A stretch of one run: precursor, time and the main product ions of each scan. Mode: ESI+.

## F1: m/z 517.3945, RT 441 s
517.3958 100
515.3837 2
133.0930 1
89.0642 1
177.1213 1

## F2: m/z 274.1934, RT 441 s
274.1943 100
207.0645 98
251.0918 80
161.0735 65
163.0368 65
233.0812 55
183.0885 44
181.0464 44
189.0525 38
145.0254 27
139.0590 25
225.0752 24
126.0493 17
119.0060 17
148.0647 14
100.9944 13
137.0178 11
252.1745 10
135.0549 8
205.0535 8
161.0207 6
160.0647 6
208.0679 6
234.0856 6
182.0771 5
252.0966 4
147.0551 4
124.9963 4

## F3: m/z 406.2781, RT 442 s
406.2790 100
207.0642 12
251.0916 12
384.2644 11
277.1099 11
233.0813 9
384.7649 6
161.0727 5
183.0876 4
89.0634 4
321.1409 4
365.1682 4
225.0744 3
252.1798 3
205.1030 3
181.0471 3
385.2655 3
227.1169 3
315.1710 3
189.0532 3
296.2095 3
174.0816 2
303.1257 2
105.0379 2
249.1309 2
274.1950 2
293.1594 2
347.1554 1

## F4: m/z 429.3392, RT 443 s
429.3394 100
251.0932 2
277.1101 2
207.0647 2
406.2781 1
233.0802 1
406.7814 1
321.1372 1
427.3251 1
189.0531 1
163.0343 1
133.0929 1

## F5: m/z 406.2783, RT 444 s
406.2792 100
251.0924 16
277.1087 13
207.0638 12
252.1803 11
233.0812 9
161.0739 8
321.1370 7
384.2623 7
384.7662 5
189.0531 5
163.0343 3
274.1955 3
315.1736 3
183.0859 3
365.1673 3
89.0648 3
181.0465 3
303.1256 3
295.1231 3
293.1590 2
139.0580 2
296.2080 2
315.6732 2
225.0751 2
249.1304 2
385.2670 2
252.0975 2

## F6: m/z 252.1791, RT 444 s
207.0645 100
163.0358 87
181.0474 63
161.0731 48
139.0582 39
233.0821 37
252.1791 27
225.0771 26
145.0247 26
100.9954 23
189.0506 23
126.0513 22
119.0075 21
137.0163 17
148.0631 12
179.0339 10
161.0200 10
160.0683 9
164.0389 9
113.0434 8
234.0897 8
205.0488 8
230.1641 7
231.0659 7
147.0571 6
155.0312 5
249.0739 5
100.0323 5

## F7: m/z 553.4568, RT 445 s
133.0918 100
89.0638 77
340.2364 51
177.1197 32
318.2215 21
85.1043 20
296.2088 18
362.2518 15
183.2211 11
519.3585 11
527.3367 10
504.3494 10
318.7248 10
134.0955 9
340.7393 9
551.3842 9
519.8629 8
527.8440 8
277.1117 8
487.3860 8
71.0887 7
296.7115 7
371.2451 7
178.1245 7
251.0934 7
221.1501 6
550.3971 6
97.1067 6

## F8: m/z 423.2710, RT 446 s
180.9988 100
153.0022 45
162.9873 34
199.0100 14
134.9908 11
237.0650 5
182.0023 5
274.1927 3

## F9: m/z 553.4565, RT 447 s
133.0928 100
340.2347 71
89.0635 64
177.1204 39
340.7385 32
296.2074 22
318.2235 19
85.1045 18
504.3524 12
183.2216 10
551.3795 9
318.7230 9
134.0959 8
371.2456 8
221.1484 7
296.7093 7
550.3893 7
362.2494 6
341.2401 6
71.0894 6
117.0964 5
327.2150 5
113.1381 5
127.1538 4
505.3561 4
487.3784 4
111.1193 4
274.1968 4

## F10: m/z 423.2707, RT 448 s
180.9985 100
153.0024 47
162.9872 35
199.0100 16
134.9904 12
182.0020 5
237.0640 4

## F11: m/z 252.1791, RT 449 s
207.0634 100
161.0724 97
163.0362 84
181.0463 64
189.0526 45
228.9903 42
126.0508 36
139.0592 35
145.0242 34
210.9781 34
233.0800 34
225.0758 28
119.0078 23
148.0654 21
252.1803 20
100.9962 20
137.0188 18
192.9666 15
113.0409 14
136.9393 13
172.9586 11
226.9750 11
205.0504 10
160.0647 8
135.0563 8
200.9942 8
234.0871 7
208.9622 7

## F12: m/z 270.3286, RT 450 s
228.9893 100
270.3285 72
210.9783 71
192.9665 54
251.0923 30
226.9733 29
207.0648 27
163.0356 24
174.9568 20
233.0824 15
181.0468 15
247.0008 15
267.0428 14
182.9818 14
244.9863 13
257.0570 13
239.0466 13
190.9726 12
145.9999 11
136.9374 11
172.9610 10
200.9918 10
85.1063 9
154.9466 9
71.0889 9
145.0223 9
161.0725 9
102.9299 8

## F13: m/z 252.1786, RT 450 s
207.0632 100
161.0735 91
163.0355 73
233.0819 52
181.0465 49
145.0235 39
126.0496 30
119.0081 30
189.0544 29
139.0597 29
252.1772 28
148.0641 27
225.0763 26
100.9951 23
137.0188 20
228.9881 16
210.9796 15
113.0404 9
160.0645 9
135.0557 8
192.9664 8
190.0557 7
164.0397 7
147.0571 7
154.9476 6
161.0208 6
200.9925 6
249.0692 5

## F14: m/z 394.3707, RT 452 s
89.0642 100
133.0932 65
195.1326 59
151.1037 43
230.1647 33
85.1054 31
177.1215 22
377.3445 19
71.0885 16
196.1378 16
337.2179 15
391.7751 15
134.0956 11
139.0594 10
107.0721 9
173.1405 9
207.0623 9
159.1186 8
111.1209 8
345.2464 7
121.1057 7
277.1022 7
389.2826 6

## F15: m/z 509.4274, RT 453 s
133.0923 100
89.0636 92
177.1202 35
85.1050 28
507.3386 27
337.2221 22
274.1920 17
460.3242 14
318.2189 14
183.2175 13
296.2082 10
327.2156 10
71.0888 10
297.2147 8
134.0958 7
340.7380 7
86.1088 7
387.1971 7
178.1233 6
318.7233 6
113.1373 6
204.1523 6
506.3557 6
251.0929 6
443.3514 6
475.3329 6
127.1533 6
149.1053 5

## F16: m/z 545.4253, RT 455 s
545.4253 100
543.4108 2
503.3469 1
487.3806 1

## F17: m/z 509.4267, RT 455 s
89.0639 100
133.0921 82
177.1197 27
274.1924 17
149.0663 16
85.1056 15
507.3825 14
296.2075 14
507.3336 14
71.0896 13
327.2144 12
460.3275 9
283.1912 8
274.6943 7
337.2245 7
506.3213 7
134.0964 7
296.7086 6
195.1353 6
183.0817 5
183.2190 5
178.1222 5
301.2230 5
377.2865 5
127.1527 5
107.0775 5
247.0974 5
251.0904 5

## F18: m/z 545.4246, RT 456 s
545.4246 100
543.4077 2
503.3456 1
487.3804 1

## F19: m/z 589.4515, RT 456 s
589.4528 100
587.4368 3
547.3728 1
409.3641 1

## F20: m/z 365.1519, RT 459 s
365.1540 100
362.7489 38
163.0356 22
362.2495 17
189.0545 17
207.0630 17
105.0389 15
227.1180 15
340.7362 14
243.1087 14
275.2002 13
225.0764 13
321.1343 12
195.1414 12
345.2469 11
363.2479 11
251.0889 10
277.1089 10
204.1497 9

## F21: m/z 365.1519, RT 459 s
365.1534 100
362.7466 17
207.0625 15
181.0452 12
277.1037 9
189.0500 9
243.1080 9
163.0374 8
337.2254 8
225.0767 8
233.0794 8
230.1626 8
251.0863 8
119.0895 6
362.2391 6
363.2631 6
145.0187 6

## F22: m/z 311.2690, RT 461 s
311.2684 100
149.0666 53
105.0376 32
303.1911 7
309.3371 5

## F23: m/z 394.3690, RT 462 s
89.0633 100
303.1952 100
133.0906 70
391.7693 48
195.1301 47
285.1855 36
391.2645 26
159.1241 22
277.1107 21
177.1190 20
304.1969 18
392.2729 18
337.1171 17
97.1055 17
145.1089 16

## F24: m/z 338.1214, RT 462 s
338.1210 100
98.9767 32
159.0062 17
177.0136 16
135.0022 13
116.9893 11

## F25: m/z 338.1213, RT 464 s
98.9800 100
159.0042 73
177.0149 68
338.1208 67
116.9907 48
135.0024 29
145.1051 25
109.1044 20
195.0244 19
159.1252 18
133.1054 17
95.0916 15
219.0239 12
123.1230 11
269.1474 11
131.0918 11

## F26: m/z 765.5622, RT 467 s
765.5636 100
763.5208 1
762.5430 1
337.1194 1
451.2817 1
355.2969 1
762.4711 1

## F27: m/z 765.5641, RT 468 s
765.5617 100
451.2841 12
452.2880 4
337.1181 3
762.5430 2
763.4898 2
763.5546 1
761.5417 1
453.2922 1
338.1164 1
365.1501 1
517.3346 1
355.2924 1

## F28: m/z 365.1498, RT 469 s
365.1501 100
159.0046 5
105.0361 4
243.1092 4

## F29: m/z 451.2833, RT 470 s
451.2841 100
233.1623 23
205.1684 22
229.1685 19
435.3473 15
448.3286 11
449.3447 9
395.2232 8
215.1524 7
234.1634 5
163.1192 4
133.0932 4
175.1181 4
247.1750 4
425.3629 3
89.0634 3
95.0889 3
206.1730 3
135.1216 3
195.1296 3
323.2711 3
125.0650 3
383.3447 3
230.1682 2
187.1585 2
449.2559 2

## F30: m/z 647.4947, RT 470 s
647.4922 100
337.1180 51
645.4720 8
338.1205 6
645.4252 6
645.9249 2

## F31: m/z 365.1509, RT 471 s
365.1512 100
177.0279 7
243.1084 5
105.0354 4
159.0090 4
98.9799 3
179.0096 3
95.0889 3

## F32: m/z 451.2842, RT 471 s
451.2843 100
395.2248 12
449.3289 9
435.3444 8
233.1654 8
133.0901 8
205.1672 7
448.3336 7
89.0624 7
247.1770 5
449.2671 3
205.1364 3
245.2432 2
175.1213 2
121.1096 2
239.1586 2
448.2874 2

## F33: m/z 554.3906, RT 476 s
554.3926 100
551.4017 16
552.4005 4
133.0909 3
552.3697 2
337.1245 2
517.3508 1
327.2124 1
489.2610 1
89.0648 1
177.1207 1
411.3701 1

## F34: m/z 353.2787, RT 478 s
351.2277 100
215.0296 34
353.2795 26
98.9778 14
267.0637 14

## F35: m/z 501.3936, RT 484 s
501.3938 100
499.3826 1
498.2967 1
339.2304 1

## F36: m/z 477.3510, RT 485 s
477.3503 100
307.1197 21
251.0554 17
363.1864 14
475.3600 6
475.3267 6
308.1248 4
443.3655 3
337.2208 2
474.3198 2
252.0549 2
364.1862 2

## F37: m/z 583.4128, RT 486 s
583.4142 100
267.1672 3
581.3948 2
133.0913 1
580.3978 1
581.3103 1
580.9052 1
89.0603 1
337.1173 1
519.2867 1
365.1487 1
338.1279 1
581.8876 1

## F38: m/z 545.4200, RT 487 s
545.4206 100
337.1163 4
543.4052 1
233.0858 1
543.3451 1
338.1251 1

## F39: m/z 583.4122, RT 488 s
583.4125 100
581.4120 2
267.1666 2
580.4016 1
519.2747 1
117.0942 1

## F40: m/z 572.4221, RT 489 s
569.4187 100
337.1166 57
570.4227 44
261.1194 27
365.1503 21
389.2653 16
447.3100 12
117.0949 12
505.3529 10
569.3373 9
503.3342 8
175.1401 6
331.2146 6
485.3604 6
564.3966 6
99.0847 5
109.1071 5
563.3979 5
501.3077 5

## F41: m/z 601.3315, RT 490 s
601.3312 100
315.1075 38
545.2655 16
259.0440 15
179.0743 14
527.2565 13
471.1913 11
499.2604 10
599.4351 7
501.2729 6
546.2697 6
316.1105 5
443.1985 5
528.2576 4
177.0337 3
472.1953 3
500.2639 3
427.1999 3
365.1480 2
489.2071 2
197.0849 2
241.0353 2
260.0486 2
598.4131 1
445.2126 1
371.1320 1
180.0785 1
231.0451 1

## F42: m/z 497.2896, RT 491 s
497.2911 100
441.2259 47
495.3708 25
385.1578 15
442.2298 9
494.3685 9
494.3412 9
495.2758 7

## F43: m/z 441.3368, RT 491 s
441.3334 100
439.3441 16
423.3421 11
233.0875 7
340.2898 5
424.3428 5
107.0893 4

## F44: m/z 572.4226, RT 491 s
569.4203 100
570.4224 61
337.1138 35
365.1466 26
261.1177 13
389.2626 9
447.3099 8
338.1214 7
261.1577 6
539.3665 5
505.3474 5
233.0840 5
366.1514 5
371.2517 4
441.3299 4
483.3134 4

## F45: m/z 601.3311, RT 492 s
601.3315 100
315.1079 41
545.2659 17
259.0438 17
527.2559 17
179.0744 13
499.2590 11
471.1913 9
316.1109 6
546.2711 6
501.2744 5
528.2565 5
443.1971 4
500.2643 4
599.4329 3
177.0351 3
472.2007 3
241.0311 2
427.1986 2
215.0534 2
260.0471 2
445.2119 2
213.0371 2
397.1138 2
369.1185 2
371.1335 2
489.2044 1

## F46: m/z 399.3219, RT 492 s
399.3224 100
397.3086 24
337.1174 7
311.3088 5
163.0766 3

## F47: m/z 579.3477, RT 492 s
263.0042 100
180.9960 48
235.0085 40
319.0692 21
244.9936 19
219.0123 13
264.0084 13
199.0080 10
449.2073 9
237.0609 9
152.9996 8
162.9846 7
393.1455 7
375.1346 6
577.4172 6
216.9959 5
576.4276 5
337.1112 5
291.0738 4
337.0813 3
281.0184 3
275.0800 3
338.1171 3
236.0131 3
293.1265 3

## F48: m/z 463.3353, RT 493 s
463.3337 100
461.3378 33
461.2627 3
199.0303 3
443.3615 3
460.2915 2

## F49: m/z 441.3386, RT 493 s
441.3343 100
423.3354 9
439.3531 6
341.2913 4
121.1047 4

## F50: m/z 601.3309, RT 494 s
601.3314 100
315.1079 44
545.2670 18
259.0437 18
527.2546 17
179.0744 15
499.2604 13
471.1918 10
316.1116 6
546.2703 5
443.1968 5
501.2729 5
528.2592 5
177.0351 4
500.2659 3
472.1942 3
599.4329 2
445.2124 2
427.2005 2
159.0237 2
215.0512 2
489.2040 2
260.0468 2
213.0351 2
241.0313 1

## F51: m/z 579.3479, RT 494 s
263.0042 100
180.9960 51
235.0089 46
244.9934 23
319.0681 13
219.0151 12
216.9970 11
264.0078 10
199.0072 10
237.0586 9
449.2092 9
162.9859 8
152.9993 8
577.4230 8
375.1348 5
293.1255 5
393.1462 5
337.0799 4
145.0102 4
576.4001 4
337.1168 4
576.4338 4
291.0673 4
191.0178 4
267.1638 3
182.0000 3
281.0140 3
275.0807 3

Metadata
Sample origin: Homo sapiens
MS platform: impact
Preparation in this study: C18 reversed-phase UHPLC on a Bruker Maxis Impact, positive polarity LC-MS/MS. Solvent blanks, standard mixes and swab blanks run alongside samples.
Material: Urine
Method: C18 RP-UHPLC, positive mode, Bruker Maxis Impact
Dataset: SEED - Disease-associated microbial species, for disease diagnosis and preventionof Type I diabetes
